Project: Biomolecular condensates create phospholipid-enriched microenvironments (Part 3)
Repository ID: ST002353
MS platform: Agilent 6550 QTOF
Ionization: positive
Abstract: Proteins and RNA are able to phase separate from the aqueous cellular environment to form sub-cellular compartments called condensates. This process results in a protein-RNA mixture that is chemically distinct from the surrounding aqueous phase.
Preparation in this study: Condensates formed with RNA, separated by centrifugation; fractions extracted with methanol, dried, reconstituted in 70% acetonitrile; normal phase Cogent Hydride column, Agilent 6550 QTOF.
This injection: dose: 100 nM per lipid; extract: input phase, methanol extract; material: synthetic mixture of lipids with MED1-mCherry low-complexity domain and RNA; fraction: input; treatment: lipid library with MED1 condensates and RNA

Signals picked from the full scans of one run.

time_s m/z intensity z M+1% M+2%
82 325.309 7.5e3 - - -
82 433.331 6.9e3 - - -
82 221.152 6.2e3 - - -
84 409.282 3.9e4 - - -
85 703.708 3.6e4 - - -
87 713.594 4.2e4 - - -
87 668.350 3.3e4 - - -
87 407.302 2.6e4 - - -
88 173.132 4.9e4 - - -
88 163.148 3.0e4 - - -
88 181.158 2.5e4 - - -
89 198.150 2.3e4 - - -
90 673.661 4.5e4 1 49 -
90 312.325 3.5e4 - - -
90 212.201 2.1e4 - - -
91 319.299 3.9e4 - - -
91 326.305 3.8e4 - - -
91 115.075 2.1e4 - - -
92 333.299 4.0e4 - - -
92 274.166 1.5e4 - - -
93 422.384 4.4e4 - - -
93 298.274 3.1e4 - - -
93 282.279 2.6e4 - - -
93 249.185 2.3e4 - - -
93 412.388 2.3e4 - - -
93 322.316 1.5e4 - - -
93 413.231 1.4e4 - - -
94 278.248 4.4e4 - - -
94 508.457 4.4e4 - - -
94 408.368 3.2e4 - - -
94 329.196 2.9e4 - - -
94 225.194 2.8e4 - - -
94 871.380 1.7e4 - - -
94 256.262 1.7e4 - - -
94 390.297 1.7e4 - - -
94 191.179 1.6e4 - - -
94 346.222 1.1e4 - - -
95 280.263 4.8e4 - - -
95 363.310 4.2e4 - - -
95 480.426 3.0e4 - - -
